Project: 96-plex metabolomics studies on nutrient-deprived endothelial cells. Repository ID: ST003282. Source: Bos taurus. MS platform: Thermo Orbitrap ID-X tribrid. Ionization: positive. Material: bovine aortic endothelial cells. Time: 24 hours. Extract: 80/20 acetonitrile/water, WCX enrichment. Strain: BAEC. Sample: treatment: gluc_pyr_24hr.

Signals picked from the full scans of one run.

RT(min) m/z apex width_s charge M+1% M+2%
10.99 298.325 1.6e5 8 - - -
10.99 243.159 8.9e5 9 1 10 -
10.99 242.158 4.0e5 6 - - -
10.99 244.166 2.1e5 9 - - -
10.99 238.230 1.1e5 9 - - -
11.00 213.160 1.4e5 8 - - -
11.02 301.343 1.5e5 6 - - -
11.02 296.319 1.3e5 13 - - -
11.02 236.266 2.6e5 8 1 11 -
11.02 242.165 2.1e5 11 - - -
11.03 215.260 1.0e6 6 - - -
11.03 219.214 1.4e5 6 - - -
11.05 238.278 8.6e5 6 - - -
11.05 245.223 7.4e5 9 - - -
11.05 235.260 3.3e5 6 - - -
11.12 235.181 5.3e5 7 - - -
11.13 239.204 6.1e5 22 - - -
11.15 241.213 2.8e5 6 - - -
11.15 214.252 8.1e5 9 - - -
11.15 213.239 7.3e5 10 - - -
11.15 211.119 5.3e5 7 - - -
11.15 216.257 4.4e5 8 - - -
11.17 236.266 7.0e5 25 - - -
11.17 216.265 6.2e5 7 - - -
11.17 215.257 2.5e5 6 - - -
11.19 237.275 5.7e5 16 - - -
11.19 235.182 4.0e5 6 1 10 -
11.19 237.272 2.7e5 16 - - -
11.19 240.262 2.1e5 4 - - -
11.19 240.219 1.5e5 15 - - -
11.19 210.217 6.9e5 5 - - -
11.19 213.235 5.5e5 10 - - -
11.19 210.220 5.5e5 9 - - -
11.19 216.254 4.2e5 9 - - -
11.20 243.165 2.2e5 7 - - -
11.20 237.291 1.1e5 11 - - -
11.20 214.242 5.1e5 8 - - -
11.20 209.208 3.3e5 5 - - -
11.22 242.280 4.5e5 3 - - -
11.22 239.229 2.7e5 7 - - -
11.22 238.299 1.2e5 10 - - -
11.22 217.284 1.1e6 10 - - -
11.22 217.278 5.1e5 6 - - -
11.24 235.184 9.9e5 7 - - -
11.24 239.282 8.8e5 19 - - -
11.24 238.247 4.8e5 3 1 16 -
11.24 238.258 2.6e5 3 - - -
11.24 239.303 2.5e5 9 - - -
11.24 244.290 2.2e5 4 - - -
11.24 237.292 2.0e5 20 - - -
11.24 219.279 8.9e5 6 - - -
11.24 209.220 2.7e5 4 - - -
11.26 235.260 6.4e5 22 - - -
11.26 236.210 1.3e5 4 - - -
11.27 236.240 9.7e5 6 - - -
11.27 235.240 1.9e5 6 - - -
11.27 245.284 1.8e5 8 - - -
11.27 216.141 3.1e5 15 - - -
11.27 217.235 1.6e5 22 - - -
11.29 235.237 8.1e5 8 - - -
11.29 236.221 8.0e5 7 - - -
11.29 236.190 7.7e5 5 - - -
11.29 236.224 3.8e5 7 - - -
11.29 235.187 3.0e5 9 - - -
11.29 236.269 2.5e5 11 - - -
11.29 212.227 7.4e5 7 - - -
11.29 218.251 1.1e5 7 - - -
11.31 236.241 1.0e6 8 - - -
11.31 243.282 6.4e5 8 - - -
11.31 240.286 1.8e5 9 - - -
11.31 234.256 1.3e5 22 - - -
11.31 218.284 4.3e5 6 - - -
11.31 216.264 1.3e5 4 - - -
11.32 243.226 3.4e5 5 - - -
11.32 240.232 2.5e5 5 - - -
11.32 237.294 2.1e5 11 - - -
11.32 245.263 1.4e5 8 - - -
11.32 239.306 1.4e5 11 - - -
11.34 235.262 5.2e5 19 - - -
11.34 237.275 5.2e5 9 - - -
11.34 238.297 2.0e5 10 - - -
11.34 239.226 1.6e5 11 - - -
11.34 237.287 1.1e5 8 - - -
11.34 236.283 1.1e5 14 - - -
11.34 215.263 2.3e5 5 - - -
11.36 241.214 6.0e5 10 - - -
11.36 244.274 2.6e5 7 - - -
11.36 239.303 2.6e5 9 - - -
11.36 236.287 2.0e5 15 - - -
11.36 241.315 1.6e5 6 - - -
11.36 238.231 1.4e5 7 - - -
11.36 238.300 1.3e5 8 - - -
11.39 241.216 3.5e5 11 - - -
11.39 240.244 3.0e5 6 - - -
11.39 242.219 1.9e5 14 - - -
11.39 244.184 1.9e5 19 - - -
11.39 240.309 1.8e5 16 - - -
11.39 243.268 1.5e5 7 - - -
11.39 241.253 1.3e5 7 - - -
11.39 242.257 1.3e5 10 - - -
11.39 219.164 2.2e5 11 - - -
11.39 252.301 1.8e5 14 - - -
11.39 254.317 1.5e5 6 - - -
11.39 254.248 1.2e5 13 - - -
11.41 237.197 1.0e6 7 - - -
11.41 237.199 2.8e5 9 - - -
11.41 244.229 1.3e5 17 - - -
11.41 241.316 1.2e5 9 - - -
11.41 213.249 7.8e5 6 - - -
11.41 213.126 2.6e5 18 - - -
11.42 254.308 1.3e5 5 1 27 -
11.42 253.310 1.3e5 8 - - -
11.42 253.305 1.2e5 8 - - -
11.44 244.292 1.6e5 6 - - -
11.46 243.226 6.6e5 14 1 4 -
11.49 238.253 9.1e5 6 - - -
11.49 242.222 3.7e5 13 - - -
11.50 254.308 1.1e5 14 - - -
11.52 241.272 8.5e5 6 - - -
11.52 239.282 2.7e5 13 - - -
11.52 237.202 1.4e5 8 - - -
11.52 212.250 3.6e5 13 - - -
11.52 209.248 2.4e5 6 - - -
11.52 253.311 1.2e5 9 - - -
11.52 253.305 1.2e5 8 - - -
11.54 235.230 1.8e5 8 - - -
11.54 242.206 1.5e5 6 - - -
11.54 239.196 1.4e5 9 - - -
11.54 210.229 4.8e5 9 - - -
11.54 211.119 2.6e5 16 - - -
11.54 216.141 2.2e5 11 - - -
11.54 218.234 1.8e5 5 - - -
11.54 213.181 1.5e5 8 - - -
11.54 215.185 1.1e5 11 - - -
11.57 236.240 2.8e5 11 - - -
11.57 238.243 1.3e5 8 - - -
11.57 239.249 1.1e5 9 - - -
11.57 211.217 3.0e5 16 - - -
11.57 218.203 2.5e5 6 - - -
11.57 214.181 1.5e5 8 - - -
11.57 217.151 1.4e5 14 - - -
11.58 258.257 5.9e5 11 1 6 -
11.58 257.251 5.2e5 5 1 10 7
11.58 259.278 2.0e5 5 - - -
11.58 251.267 1.9e5 11 1 21 23
11.58 259.266 1.3e5 13 - - -
11.58 252.270 1.2e5 11 - - -
11.58 254.317 1.1e5 13 - - -
11.59 235.231 1.8e5 8 - - -
11.59 243.284 1.7e5 11 - - -
11.59 210.246 5.7e5 5 - - -
11.59 209.248 3.9e5 9 - - -
11.59 210.235 3.5e5 9 - - -
11.59 213.126 2.5e5 19 - - -
11.59 215.144 2.2e5 22 - - -
11.59 210.254 1.4e5 13 1 8 -
11.59 217.258 1.3e5 8 - - -
11.59 216.255 1.3e5 6 - - -
11.60 250.259 6.4e5 8 - - -
11.60 260.269 3.0e5 8 - - -
11.60 253.237 2.0e5 9 1 9 -
11.60 252.222 1.9e5 9 - - -
11.60 254.244 1.9e5 9 - - -
11.60 255.250 1.7e5 6 1 19 -
11.60 251.219 1.4e5 8 - - -
11.60 258.278 1.2e5 11 - - -
11.62 243.288 7.8e5 23 - - -
11.62 240.268 3.9e5 9 - - -
11.62 240.271 3.3e5 8 - - -
11.62 236.243 3.0e5 13 - - -
11.62 235.267 2.6e5 9 - - -
11.62 236.246 2.4e5 13 - - -
11.62 238.279 2.3e5 11 - - -
11.62 240.256 2.0e5 8 1 28 -
11.62 239.230 1.8e5 5 - - -
11.62 235.245 1.7e5 11 - - -
11.62 242.222 1.5e5 8 - - -
11.62 235.251 1.5e5 9 - - -
11.62 236.254 1.2e5 8 - - -
11.62 209.240 2.1e5 9 - - -
11.62 209.226 1.6e5 9 - - -
11.63 257.251 6.5e5 6 - - -
11.63 256.247 2.6e5 8 - - -
11.63 250.261 2.0e5 9 - - -
11.63 257.272 1.3e5 6 - - -
11.63 253.295 1.3e5 8 - - -
11.65 236.257 9.6e5 8 1 12 49
11.65 244.284 8.3e5 6 1 4 -
11.65 242.277 7.3e5 8 - - -
11.65 239.262 5.6e5 13 - - -
11.65 239.268 4.3e5 8 - - -
11.65 242.281 3.4e5 11 - - -
11.65 235.248 3.3e5 11 1 24 22
11.65 238.224 3.0e5 9 - - -
11.65 242.288 2.9e5 6 - - -
11.65 239.270 2.5e5 8 - - -
11.65 240.274 2.4e5 8 - - -
11.65 237.274 2.2e5 14 - - -
11.65 239.265 2.1e5 9 - - -
11.65 243.311 1.5e5 6 - - -
